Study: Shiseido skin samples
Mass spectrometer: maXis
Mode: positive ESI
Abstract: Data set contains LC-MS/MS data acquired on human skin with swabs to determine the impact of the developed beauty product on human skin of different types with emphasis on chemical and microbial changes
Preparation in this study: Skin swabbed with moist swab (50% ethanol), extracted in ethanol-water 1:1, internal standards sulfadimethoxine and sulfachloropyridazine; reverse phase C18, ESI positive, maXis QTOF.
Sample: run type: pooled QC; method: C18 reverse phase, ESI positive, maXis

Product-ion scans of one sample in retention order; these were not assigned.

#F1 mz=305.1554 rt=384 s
Ion m/z   height
305.1552  100
303.1802  16
252.8681  10
288.9853  10
268.9326  8
283.9247  8
303.1470  8
204.8782  8
286.2823  5
145.1627  2

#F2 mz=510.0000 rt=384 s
Ion m/z   height
507.4971  100
498.4904  68
508.0006  37
468.4386  23
498.9818  21
442.4792  19
493.4570  19
500.5852  18
441.1414  17
341.8927  17
404.4916  16
451.5004  16
346.2838  16
499.5927  16
498.5958  15
453.9496  14
420.8788  14
175.9881  14
508.0406  13
427.9797  13
362.0116  12
500.2853  11

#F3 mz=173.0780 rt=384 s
Ion m/z   height
173.0790  100
142.9839  18
160.9879  9

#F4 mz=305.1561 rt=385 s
Ion m/z   height
305.1568  100
267.9093  12
218.9109  10
300.9136  9
303.1541  6
302.6797  4
222.8787  4
244.9686  2

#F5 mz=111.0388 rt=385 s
Ion m/z   height
97.0285   100
96.0089   65
99.0051   42
91.0252   35
88.0236   30
79.0186   22
111.0363  5

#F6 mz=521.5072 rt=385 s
Ion m/z   height
507.4950  100
498.4978  31
516.5078  25
508.0026  24
499.0057  23
311.3856  10
453.9520  9
508.4948  9
367.8875  9
228.9648  8
330.9827  7
166.0262  7
500.4292  7
479.5456  7
247.9338  6
462.3144  6
499.9230  6
227.9294  6
456.8288  6
321.9326  6
503.7853  5
395.8993  5

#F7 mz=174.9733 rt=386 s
Ion m/z   height
174.9769  100
158.9731  23
156.9775  21
138.9518  18
150.0479  4

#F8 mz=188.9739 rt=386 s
Ion m/z   height
188.9715  100
144.0062  30
154.0208  26
170.9734  20
170.9565  19
152.9539  16

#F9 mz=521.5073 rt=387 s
Ion m/z   height
507.4969  100
498.4910  57
508.0025  38
500.4981  13
509.9949  12
519.0006  10
349.9022  9
386.1275  8
386.9684  8
419.8355  8
480.4925  8
513.0166  8
435.8473  8
498.9973  8
518.0074  8
516.4946  8
323.3855  8
361.9429  8
428.8476  8
509.4855  8
432.8296  7
502.8166  7

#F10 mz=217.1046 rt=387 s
Ion m/z   height
217.1039  100
156.9538  11
198.9606  7

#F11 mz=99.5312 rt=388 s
Ion m/z   height
88.0226   100
79.0186   46
97.0300   29
86.0255   13
91.0253   13

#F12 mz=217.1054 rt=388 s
Ion m/z   height
217.1061  100
192.9841  17
201.1240  17
166.9507  15
174.9730  11
202.9597  10
98.9417   3

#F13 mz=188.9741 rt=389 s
Ion m/z   height
188.9729  100
113.0014  22
103.9574  20
171.0373  16
170.9633  10
153.9437  4

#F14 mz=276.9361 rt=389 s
Ion m/z   height
194.9140  100
266.9512  74
269.9209  55
174.8894  41
178.9377  37
248.9352  37
258.9266  36
233.8943  36
204.1024  32
203.0892  28
260.9323  27
191.0808  26
268.9463  20
213.9202  19
267.9096  18
261.9571  11
252.2634  6

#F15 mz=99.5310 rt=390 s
Ion m/z   height
88.0257   100
79.0185   94
97.0248   41
87.0029   36
90.8741   18

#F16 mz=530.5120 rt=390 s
Ion m/z   height
507.5024  100
358.9073  35
507.1274  29
406.7868  26
258.9664  25
512.0029  24
498.5072  24
262.9125  24
507.9974  24
387.8442  23
302.1372  22
222.8859  21
475.8220  20
271.9156  18
434.1103  17
478.8199  16
366.8649  15
498.9938  15
304.8685  15
480.4951  15
509.8241  15
466.8231  14

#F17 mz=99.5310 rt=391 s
Ion m/z   height
97.0288   100
88.0242   88
79.0178   51
87.0029   29

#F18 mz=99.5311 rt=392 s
Ion m/z   height
97.0302   100
88.0212   63
91.0280   28
79.0163   22
98.0299   21
89.9410   17
88.9599   4

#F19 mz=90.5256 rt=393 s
Ion m/z   height
88.0238   100
79.0166   44

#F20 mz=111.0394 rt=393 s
Ion m/z   height
88.0228   100
79.0180   94
97.0273   92
91.0296   53
96.0078   47
88.0046   28
93.0469   27
100.0338  22
99.9482   10

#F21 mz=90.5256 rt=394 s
Ion m/z   height
88.0228   100
79.0159   48
82.5367   20

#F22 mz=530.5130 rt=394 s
Ion m/z   height
507.4983  100
359.4040  29
328.8762  29
498.6034  27
273.0509  26
508.5026  25
498.5235  25
519.0535  24
359.8701  24
435.8516  24
498.4789  20
177.9894  20
451.4752  19
435.8034  19
340.4099  19
402.7859  18
451.9197  17
528.3606  17
363.3437  16
505.0880  16
520.0247  16
527.9910  16

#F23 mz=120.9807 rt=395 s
Ion m/z   height
84.9613   100
120.9801  48
102.9720  34
88.0211   15
103.9725  14
97.0258   13

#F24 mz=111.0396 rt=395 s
Ion m/z   height
88.0234   100
79.0181   41
97.0270   20
100.9083  6

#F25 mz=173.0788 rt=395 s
Ion m/z   height
173.0806  100
125.9711  21
163.9620  17
124.9651  17
156.9652  17

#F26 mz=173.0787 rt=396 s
Ion m/z   height
173.0799  100
124.9789  46
133.9841  28
134.9782  19
96.9158   4

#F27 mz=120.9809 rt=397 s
Ion m/z   height
102.9734  100
84.9596   92
120.9803  47
88.0228   15
118.9672  10
103.9656  6
97.0030   5
102.9953  4

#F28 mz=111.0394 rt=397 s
Ion m/z   height
88.0243   100
87.0038   10

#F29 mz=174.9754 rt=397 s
Ion m/z   height
174.9728  100
135.1174  10
138.9641  9
163.0256  8
156.9731  7
98.1320   2

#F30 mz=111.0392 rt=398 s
Ion m/z   height
88.0244   100
97.0289   95
99.0170   41
79.0204   32
91.0275   31
109.0396  20
97.9908   14
100.0313  10
90.1252   7
106.0131  5
91.8669   5

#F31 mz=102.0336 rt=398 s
Ion m/z   height
84.9588   100
88.0238   71
79.0172   66
97.0282   46
99.0235   17

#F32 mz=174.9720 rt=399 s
Ion m/z   height
174.9728  100
138.9539  38
109.6241  8

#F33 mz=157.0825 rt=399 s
Ion m/z   height
142.9823  100
115.9666  50
120.9510  48

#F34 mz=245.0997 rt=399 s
Ion m/z   height
245.1002  100
184.1117  35
227.9341  25
232.9035  18
226.2029  16

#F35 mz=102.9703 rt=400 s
Ion m/z   height
84.9609   100
102.9698  34
79.0174   28
97.0353   25

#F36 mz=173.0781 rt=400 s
Ion m/z   height
173.0789  100
133.9840  62
154.9722  32
124.9725  23
154.0288  20
95.1183   15
131.9308  8
134.0564  4

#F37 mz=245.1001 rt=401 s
Ion m/z   height
245.0966  100
178.0213  20
218.8966  20
217.9145  20
234.0871  19
185.1305  8

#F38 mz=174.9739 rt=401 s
Ion m/z   height
174.9716  100
154.0319  19
156.9854  14
158.9659  14
78.9854   12

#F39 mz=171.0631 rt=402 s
Ion m/z   height
171.0641  100
84.9675   56

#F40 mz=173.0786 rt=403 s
Ion m/z   height
173.0792  100
151.0174  26
163.9657  22
133.9798  20

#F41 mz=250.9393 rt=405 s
Ion m/z   height
250.9368  100
198.9192  34
214.9197  33
216.9207  28
234.9460  24
222.9200  23
230.9301  23
173.9327  22
232.9666  19
232.9262  18
239.9209  18
227.9636  15
248.9405  12
240.2198  11
226.2779  5
235.2289  4

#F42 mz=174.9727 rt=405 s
Ion m/z   height
174.9718  100
138.9480  18
136.0179  16

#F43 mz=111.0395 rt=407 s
Ion m/z   height
88.0233   100
100.0330  30
106.0362  21
97.9910   10
79.1062   7

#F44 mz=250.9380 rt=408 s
Ion m/z   height
250.9404  100
234.9524  42
248.0008  26
227.9610  25
230.9359  20
222.9471  17

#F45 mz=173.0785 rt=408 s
Ion m/z   height
173.0788  100
124.9815  24
134.9771  21
147.9636  16
131.9849  9
133.9805  6
171.0764  4

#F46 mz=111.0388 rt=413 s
Ion m/z   height
79.0188   100
88.0214   96

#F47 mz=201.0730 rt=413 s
Ion m/z   height
201.0761  100
178.9543  14
198.7483  4

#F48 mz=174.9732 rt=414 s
Ion m/z   height
174.9713  100
115.0074  30
97.0011   25
148.0479  19
172.9681  18
156.9737  6

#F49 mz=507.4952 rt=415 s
Ion m/z   height
507.4971  100
384.3119  22
382.3354  21
470.8252  18
252.8637  17
321.8893  16
497.3407  15
482.5372  15
498.4796  15
321.9284  12
462.8114  12
309.9149  12
452.7756  12
484.9928  11
342.9105  11
487.1798  10
433.9397  10
455.7731  9
468.8112  9
391.8220  7
456.7898  6
439.3547  6

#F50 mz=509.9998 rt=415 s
Ion m/z   height
498.4896  100
507.4915  88
508.0007  44
395.9825  20
471.8096  18
474.3136  17
492.4883  17
507.8147  15
376.8849  15
471.9859  14
455.7730  13
263.1133  13
317.9254  13
451.4836  12
442.4799  12
400.0609  11
455.8157  11
306.8878  11
381.8885  11
340.8601  10
171.0130  10
319.9415  9

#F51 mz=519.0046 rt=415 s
Ion m/z   height
507.5007  100
498.4908  65
517.0286  26
333.3874  22
353.3658  20
395.4814  20
420.3282  19
488.1249  19
507.5450  19
229.9204  18
451.9539  15
372.3693  14
211.9890  14
424.4734  14
510.8144  14
500.0771  13
318.8744  12
436.7975  12
454.9070  11
489.9170  11
474.8099  10
324.7237  7

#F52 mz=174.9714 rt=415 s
Ion m/z   height
174.9721  100
151.9795  9
123.1554  3

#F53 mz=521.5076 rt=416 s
Ion m/z   height
498.4888  100
507.5215  69
507.4964  58
229.9223  51
268.9266  46
474.8038  38
384.8405  36
449.2822  35
451.4944  35
171.0075  33
413.7587  33
498.5300  32
508.4958  32
267.9985  31
292.8936  30
227.9816  30
386.4771  29
480.5082  29
429.9731  28
454.9279  28
324.8810  27
479.1218  27

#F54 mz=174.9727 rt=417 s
Ion m/z   height
174.9713  100
164.5940  19
134.9759  11

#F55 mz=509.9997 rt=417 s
Ion m/z   height
507.4997  100
498.4920  73
508.0087  43
399.3021  41
386.8371  37
278.9039  35
241.9386  33
499.8986  33
254.9252  31
342.9216  27
311.3878  27
175.9836  26
215.8978  26
506.8287  23
433.9471  22
313.0932  22
453.9499  22
248.9164  21
454.9358  20
269.9369  19
392.2787  18
320.9213  17

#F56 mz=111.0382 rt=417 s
Ion m/z   height
99.0108   100
100.0317  88
79.0164   67

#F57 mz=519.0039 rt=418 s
Ion m/z   height
507.4994  100
519.0090  37
498.4859  23
501.8023  22
448.1246  22
516.5127  21
451.4857  21
430.7653  21
415.7994  20
460.4844  19
454.9154  17
474.8146  17
508.5087  17
477.4687  16
403.3367  16
499.8182  15
507.9938  15
236.9624  14
384.8429  14
383.9458  13
229.9234  12
451.9614  12

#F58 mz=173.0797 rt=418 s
Ion m/z   height
173.0781  100
149.9663  24
133.9769  10

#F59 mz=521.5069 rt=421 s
Ion m/z   height
507.4975  100
498.4898  37
229.9213  17
516.5293  16
310.9067  13
442.4926  13
135.0000  13
347.8732  13
440.8332  12
503.1381  11
436.3326  11
505.4058  11
516.4993  11
501.8905  11
428.7692  10
368.9590  9
340.9282  9
190.9869  9
509.4642  9
301.9030  9
519.0094  9
292.9235  9

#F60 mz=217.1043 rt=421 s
Ion m/z   height
217.1039  100
193.1306  23
174.9689  19
191.9389  12
200.9920  11
176.9757  11
192.9855  11

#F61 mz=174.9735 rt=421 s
Ion m/z   height
174.9724  100
156.9583  13
124.7732  4

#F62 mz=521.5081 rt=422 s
Ion m/z   height
507.4965  100
498.4941  54
395.4839  18
310.9102  16
395.8877  15
466.8016  15
380.7942  15
438.8387  14
519.0096  13
397.4794  11
501.9970  11
329.8693  10
508.5075  10
339.9411  10
506.1571  10
507.9930  10
516.5128  10
452.7735  10
95.0099   10
114.0172  9
349.9067  9
441.9919  9

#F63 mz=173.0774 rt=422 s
Ion m/z   height
173.0805  100
156.9649  30
130.0639  11
